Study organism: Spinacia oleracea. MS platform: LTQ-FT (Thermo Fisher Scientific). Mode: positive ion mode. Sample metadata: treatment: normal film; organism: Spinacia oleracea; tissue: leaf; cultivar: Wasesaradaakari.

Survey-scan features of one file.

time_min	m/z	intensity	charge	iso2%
13.71	627.402	2.8e4	-	-
13.74	538.128	3.1e4	-	-
13.74	614.252	1.7e4	-	-
13.74	394.171	1.2e4	-	-
13.74	236.184	1.1e4	-	-
13.74	425.254	1.0e4	-	-
13.78	626.829	2.1e4	-	-
13.78	548.726	2.1e4	-	-
13.78	385.171	1.5e4	-	-
13.78	627.687	1.2e4	-	-
13.78	447.792	9.0e3	-	-
13.81	548.852	3.2e4	-	-
13.81	627.545	1.7e4	-	-
13.81	240.146	1.2e4	-	-
13.81	549.102	1.0e4	-	-
13.84	691.067	1.7e4	-	-
13.84	502.600	1.2e4	-	-
13.84	425.279	1.1e4	-	-
13.87	789.796	1.5e4	-	-
13.87	552.867	1.0e4	-	-
13.90	430.192	1.5e4	-	-
13.94	469.354	1.2e4	-	-
13.97	285.083	2.0e4	-	-
13.97	478.138	1.2e4	-	-
14.00	394.897	1.0e4	-	-
14.00	460.711	9.1e3	-	-
14.00	425.273	9.0e3	-	-
14.07	691.060	1.6e4	-	-
14.07	168.102	1.6e4	-	-
14.07	1268.793	1.4e4	1	-
14.07	552.851	1.3e4	-	-
14.07	236.184	1.2e4	-	-
14.07	1105.679	9.9e3	-	-
14.10	540.613	3.1e4	-	-
14.10	168.102	1.6e4	-	-
14.10	691.074	1.6e4	-	-
14.10	614.290	1.5e4	-	-
14.10	209.129	1.4e4	-	-
14.10	460.722	9.9e3	-	-
14.10	394.904	9.8e3	-	-
14.13	502.604	9.9e3	-	-
14.13	1382.104	9.4e3	-	-
14.13	1105.698	9.3e3	-	-
14.13	425.281	9.0e3	-	-
14.16	394.901	1.1e4	-	-
14.16	921.403	9.7e3	-	-
14.19	271.075	2.0e4	-	-
14.19	541.282	1.1e4	-	-
14.19	691.043	1.1e4	-	-
14.19	614.263	1.0e4	-	-
14.22	551.353	1.2e4	-	-
14.32	541.282	1.1e4	-	-
14.45	691.085	1.5e4	-	-
14.48	789.810	1.2e4	-	-
14.48	552.876	1.1e4	-	-
14.48	1105.717	1.0e4	-	-
14.48	1382.128	8.9e3	-	-
14.48	502.613	8.7e3	-	-
14.51	236.184	1.4e4	-	-
14.51	614.310	1.4e4	-	-
14.54	540.947	2.4e4	-	-
14.54	374.109	2.0e4	-	-
14.54	691.099	1.4e4	-	-
14.54	789.822	1.2e4	-	-
14.54	552.883	1.1e4	-	-
14.57	460.732	9.0e3	-	-
14.64	1140.659	1.4e4	-	-
14.67	236.184	1.5e4	-	-
14.70	614.302	1.5e4	-	-
14.70	394.201	1.2e4	-	-
14.70	425.284	8.7e3	-	-
14.73	921.438	9.9e3	-	-
14.73	1382.129	9.6e3	-	-
14.79	402.197	2.4e4	-	-
14.79	198.112	2.1e4	-	-
14.79	385.171	1.8e4	-	-
14.79	423.127	1.1e4	-	-
14.82	798.327	8.8e3	-	-
14.82	1298.803	8.6e3	-	-
14.85	691.062	1.4e4	-	-
14.85	239.139	1.2e4	-	-
14.85	422.160	9.4e3	-	-
14.88	350.117	2.2e4	-	-
14.88	1139.656	1.7e4	-	-
14.88	250.094	1.4e4	-	-
14.88	798.451	1.2e4	-	-
14.88	502.595	8.6e3	-	-
14.92	709.736	1.3e4	-	-
14.92	912.374	1.2e4	-	-
14.95	540.948	2.0e4	-	-
14.95	418.171	1.7e4	-	-
14.95	589.237	1.4e4	-	-
14.95	709.958	1.1e4	-	-
14.95	308.001	9.5e3	-	-
14.95	709.847	8.8e3	-	-
14.98	552.865	1.2e4	-	-
15.04	664.203	1.2e4	-	-
15.11	166.086	1.4e4	-	-
15.11	921.390	9.3e3	-	-
15.14	394.901	1.2e4	-	-
15.17	359.155	2.5e4	-	-
15.17	422.160	2.2e4	-	-
15.17	691.070	2.2e4	-	-
15.17	614.291	2.1e4	-	-
15.17	552.860	1.9e4	-	-
15.17	789.796	1.8e4	-	-
15.17	1105.684	1.5e4	-	-
15.17	1382.091	1.5e4	-	-
15.17	394.905	1.5e4	-	-
15.17	921.424	1.5e4	-	-
15.17	502.601	1.4e4	-	-
15.17	460.719	1.3e4	-	-
15.17	425.279	1.2e4	-	-
15.20	691.054	2.0e4	-	-
15.20	614.272	2.0e4	-	-
15.20	614.284	2.0e4	-	-
15.20	552.847	1.9e4	-	-
15.20	789.785	1.8e4	-	-
15.20	460.707	1.4e4	-	-
15.20	425.268	1.4e4	-	-
15.20	394.896	1.4e4	-	-
15.20	502.588	1.3e4	-	-
15.20	1266.775	1.2e4	1	-
15.20	921.409	1.1e4	-	-
15.20	414.285	1.1e4	-	-
15.20	368.569	1.0e4	-	-
15.23	460.194	2.7e4	-	-
15.29	664.203	9.5e3	-	-
15.32	789.771	1.4e4	-	-
15.32	394.892	1.1e4	-	-
15.32	1382.057	9.0e3	-	-
15.35	381.036	8.9e3	-	-
15.38	651.253	3.2e4	-	-
15.38	651.653	2.7e4	-	-
15.38	651.052	2.1e4	1	-
15.38	651.853	1.7e4	-	-
15.38	541.281	1.1e4	-	-
15.38	921.393	1.0e4	-	-
15.41	433.128	1.2e4	-	-
15.50	350.117	2.1e4	-	-
15.50	691.081	1.4e4	-	-
15.54	308.001	9.6e3	-	-
15.57	789.788	1.2e4	-	-
15.63	614.325	1.4e4	-	-
15.66	456.163	2.3e4	-	-
15.66	637.646	1.0e4	-	-
15.69	637.246	2.3e4	-	-
15.69	637.046	2.1e4	-	-
15.69	636.845	1.3e4	1	-
15.69	637.446	1.1e4	-	-
15.69	303.794	1.1e4	-	-
15.76	552.881	1.5e4	-	-
15.76	541.282	1.2e4	-	-
15.76	313.138	1.1e4	-	-
15.76	502.619	1.0e4	-	-
15.76	921.455	1.0e4	-	-
15.76	394.918	9.9e3	-	-
15.76	425.295	9.3e3	-	-
15.79	614.312	1.7e4	-	-
15.79	691.099	1.6e4	-	-
15.79	789.823	1.3e4	-	-
15.79	812.419	1.0e4	-	-
15.79	460.736	1.0e4	-	-
15.79	516.231	9.8e3	-	-
15.79	1105.733	8.8e3	-	-
15.82	551.353	1.1e4	-	-
15.85	236.184	1.7e4	-	-
15.89	729.210	2.1e4	1	-
15.89	746.236	1.4e4	-	-
15.89	711.199	1.3e4	1	-
15.89	552.868	1.3e4	-	-
15.89	313.138	1.3e4	-	-
15.89	789.807	1.2e4	-	-
15.89	1105.713	9.7e3	-	-
15.89	921.435	9.3e3	-	-
15.89	502.609	8.8e3	-	-
15.92	612.230	1.2e4	-	-
15.98	691.055	1.6e4	-	-
15.98	614.275	1.6e4	-	-
15.98	552.849	1.3e4	-	-
15.98	789.773	1.2e4	-	-
15.98	425.271	1.0e4	-	-
15.98	394.895	9.9e3	-	-
15.98	921.399	9.9e3	-	-
15.98	460.709	8.5e3	-	-
16.01	502.594	1.1e4	-	-
16.05	691.067	1.6e4	-	-
16.05	541.282	1.1e4	-	-
16.05	1105.671	9.2e3	-	-
16.05	921.413	9.1e3	-	-
16.08	272.795	3.2e4	-	-
16.08	408.689	1.9e4	-	-
16.08	286.471	1.3e4	-	-
16.11	282.139	1.2e4	-	-
16.14	691.086	1.6e4	-	-
16.14	614.301	1.5e4	-	-
16.14	552.872	1.4e4	-	-
16.14	394.912	1.2e4	-	-
16.14	425.289	9.5e3	-	-
16.14	460.729	9.3e3	-	-
